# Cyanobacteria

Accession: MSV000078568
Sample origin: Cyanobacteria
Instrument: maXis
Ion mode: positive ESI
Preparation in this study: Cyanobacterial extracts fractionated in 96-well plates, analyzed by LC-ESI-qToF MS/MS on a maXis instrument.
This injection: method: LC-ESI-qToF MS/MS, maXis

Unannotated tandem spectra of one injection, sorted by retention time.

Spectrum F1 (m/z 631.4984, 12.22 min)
[132.0890,11], [158.9643,33], [161.0930,9], [226.9495,53], [228.2349,8], [256.9700,11], [270.9714,9], [294.9352,16], [319.2224,11], [343.1493,10], [362.9276,63], [363.9318,15], [406.1499,9], [430.9106,48], [442.2982,13], [485.3946,14], [498.8983,26], [544.9166,10], [562.3904,9], [566.8798,8], [598.3894,9], [628.4181,9], [628.6296,17], [629.0752,9], [629.4480,10], [629.5134,11], [629.6325,9], [631.4928,100]

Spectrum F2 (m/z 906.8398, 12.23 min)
[135.0003,11], [158.9648,15], [200.9519,11], [226.9498,100], [276.9395,10], [279.1660,12], [281.0544,11], [311.2991,15], [329.2110,11], [359.2321,11], [362.9265,18], [430.9167,13], [455.3093,10], [494.5727,19], [500.9095,10], [509.1244,15], [566.8914,24], [588.2589,11], [634.8736,15], [641.9323,10], [643.0975,11], [702.8671,32], [773.9436,10], [842.4308,11], [903.5639,12], [903.6475,15], [904.5710,16], [904.6442,14]

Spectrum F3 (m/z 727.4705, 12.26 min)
[145.1016,9], [198.9824,9], [216.9219,8], [226.9523,21], [231.0789,9], [305.1739,9], [307.1970,11], [318.9353,8], [340.1776,9], [360.2252,9], [377.2205,9], [394.2676,8], [432.1644,10], [437.0929,8], [454.8683,8], [504.9444,9], [515.9095,10], [521.0070,9], [522.8300,9], [584.4288,9], [592.8342,9], [639.2485,9], [685.4348,100], [686.4382,52], [687.4588,12], [702.8683,9], [704.4888,9], [724.0598,11]

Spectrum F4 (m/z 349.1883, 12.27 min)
[67.0187,4], [129.9936,5], [144.1350,4], [150.1305,5], [197.2041,5], [282.1670,3], [292.7164,3], [333.0369,4], [335.0226,3], [347.1230,3], [347.1698,4], [347.2494,4], [349.1842,100]

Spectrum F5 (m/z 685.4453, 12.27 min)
[123.1017,9], [135.0075,9], [158.9716,11], [214.1555,10], [226.9514,12], [253.1441,7], [255.0856,8], [263.1350,12], [309.2411,7], [362.9273,7], [379.9168,7], [420.8798,8], [437.1849,7], [447.9000,10], [497.2875,7], [555.3962,9], [567.8770,7], [604.3198,8], [619.4658,9], [621.7661,7], [651.8768,8], [652.5652,8], [670.7103,8], [682.4793,9], [683.4331,100], [683.6308,17], [683.6920,7], [683.7269,8]

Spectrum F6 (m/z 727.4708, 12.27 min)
[150.1293,10], [215.0913,9], [220.1197,9], [226.9521,19], [311.1196,9], [347.2799,11], [362.9234,10], [369.1941,9], [420.8798,16], [457.1848,10], [479.2555,11], [520.5897,10], [521.9255,9], [601.3199,10], [643.0889,10], [685.4301,85], [685.6036,9], [686.4393,36], [687.4391,9], [690.4893,9], [707.4575,13], [708.4778,10], [723.4377,10], [724.5558,10], [725.4713,11], [725.5388,12], [725.7765,10], [727.4623,100]

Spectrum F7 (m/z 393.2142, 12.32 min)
[149.0375,10], [158.9657,11], [195.1163,7], [226.9431,6], [243.9397,7], [247.1014,7], [265.9732,9], [266.1290,6], [327.9824,7], [349.1620,8], [352.1543,9], [375.2170,8], [379.3528,9], [390.2513,9], [391.1952,18], [391.2701,9], [391.3488,6], [393.2086,100]

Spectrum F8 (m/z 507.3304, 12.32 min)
[107.9660,10], [158.9610,10], [180.0876,11], [226.9518,12], [232.9034,11], [232.9747,10], [247.0889,11], [250.1670,10], [265.9649,14], [271.0829,11], [296.3359,12], [302.2191,12], [371.1719,16], [381.1883,11], [437.2341,24], [441.2973,18], [442.3044,15], [443.3932,10], [464.5100,16], [469.2572,10], [493.5440,10], [504.5130,13], [504.8189,10], [505.3256,15], [505.3752,10], [505.4365,15], [505.5077,14], [507.3233,100]

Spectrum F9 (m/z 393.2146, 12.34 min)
[123.9417,6], [156.1383,7], [158.9668,10], [167.0331,5], [175.9562,5], [180.0714,5], [192.1394,12], [226.9529,7], [269.0616,5], [294.1472,5], [295.1412,6], [305.1525,9], [313.1719,5], [324.0441,6], [325.0613,5], [348.2549,8], [349.1950,5], [375.1433,8], [391.2006,6], [391.2393,6], [391.2893,6], [393.2100,100]

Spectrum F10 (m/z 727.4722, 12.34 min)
[116.0560,15], [135.0118,14], [168.0851,15], [173.0750,15], [226.9523,21], [249.1385,13], [270.9188,14], [270.9745,15], [284.9071,16], [287.2404,16], [320.8923,15], [345.2460,14], [357.1568,16], [369.0669,17], [389.0410,14], [417.3384,13], [422.8813,15], [437.3626,14], [508.9265,15], [593.4923,15], [653.3312,19], [655.3622,13], [685.4331,100], [686.4362,48], [724.5165,14], [724.6242,18], [725.4676,25], [725.8535,16]

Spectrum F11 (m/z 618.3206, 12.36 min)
[158.9609,8], [173.0791,7], [200.8730,7], [243.9417,10], [248.8907,8], [315.0553,46], [316.0629,11], [317.0545,37], [333.0663,47], [334.0717,9], [335.0666,15], [344.9285,7], [369.2202,7], [375.2555,7], [430.9133,12], [473.0539,7], [521.2233,100], [522.2299,25], [523.2207,40], [524.2239,9], [563.2574,9], [577.2858,90], [578.2905,19], [579.2835,47], [580.2874,18], [585.8580,6], [615.3342,13], [618.3171,13]

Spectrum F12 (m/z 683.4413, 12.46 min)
[109.0982,9], [122.1015,11], [129.9870,10], [130.1595,10], [135.0031,10], [150.1405,13], [169.1168,10], [172.0302,9], [226.9536,20], [255.2385,10], [265.9642,20], [282.9635,10], [287.1531,12], [305.1712,11], [344.9333,12], [367.2217,21], [369.2366,10], [457.8409,10], [498.9003,14], [623.4644,20], [624.4646,22], [650.4116,10], [680.4948,10], [681.4003,10], [681.4655,12], [681.5641,11], [681.6294,10], [683.4328,100]

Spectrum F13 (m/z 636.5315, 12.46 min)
[140.0424,10], [158.9650,89], [163.1154,12], [189.0851,11], [226.9509,88], [227.9562,17], [283.2715,11], [292.1961,10], [294.9436,16], [336.9307,12], [362.9259,100], [386.2335,11], [399.3583,10], [422.9936,10], [430.9149,92], [430.9707,11], [435.3452,11], [449.3674,15], [498.8966,15], [533.4158,26], [566.9083,20], [589.5117,11], [633.3938,14], [633.4591,10], [633.4952,15], [633.5366,10], [634.4634,17], [636.5239,33]

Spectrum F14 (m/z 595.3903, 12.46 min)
[100.0508,9], [158.9583,9], [173.0784,11], [177.0514,10], [184.8838,10], [225.1109,10], [226.2529,12], [226.9520,18], [246.1053,8], [254.1492,10], [254.2816,24], [256.2569,10], [280.1087,8], [280.2020,11], [417.1451,12], [492.5572,20], [509.2879,12], [520.5768,13], [525.2836,22], [525.4508,10], [561.8688,11], [562.3547,9], [582.6276,13], [592.6309,14], [593.3727,17], [593.6468,11], [593.8439,9], [595.3836,100]

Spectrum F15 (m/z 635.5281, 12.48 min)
[133.9966,11], [158.9650,47], [176.9690,10], [218.9255,10], [226.9514,96], [227.9564,10], [265.2049,10], [283.2588,20], [349.3000,11], [362.9281,100], [364.9315,13], [430.9139,60], [431.9146,16], [432.9111,13], [435.3226,10], [463.7991,10], [491.3969,15], [498.8956,20], [533.4200,32], [534.4131,34], [565.3921,9], [567.8837,12], [569.3081,10], [595.4247,10], [632.4924,19], [633.4275,10], [633.5013,11], [635.5214,78]

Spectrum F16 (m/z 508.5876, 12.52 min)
[155.0711,29], [171.0608,42], [172.1197,24], [182.1497,20], [200.1967,21], [226.9513,34], [234.9516,21], [282.3169,48], [325.8163,21], [362.9265,22], [371.1596,56], [373.9844,26], [381.1804,19], [406.9565,22], [409.4572,22], [426.8110,20], [437.2381,32], [439.2544,20], [441.3040,100], [447.7826,24], [462.9631,19], [464.5135,21], [465.3510,20], [469.3306,25], [505.2972,23], [506.2281,19], [506.2863,19], [506.5356,20]

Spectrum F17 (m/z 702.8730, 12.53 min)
[145.0653,8], [150.1282,7], [158.9652,47], [177.9867,7], [226.9540,100], [229.9582,7], [294.9487,10], [329.2497,7], [360.9443,7], [362.9324,69], [430.9179,78], [430.9921,8], [431.9247,16], [432.9194,9], [475.2055,8], [498.9085,30], [499.9045,15], [565.1298,7], [566.9005,19], [567.9101,9], [569.3242,10], [634.8884,7], [637.5428,9], [671.4405,7], [682.4842,8], [699.4423,10], [699.5336,10], [700.5010,9]
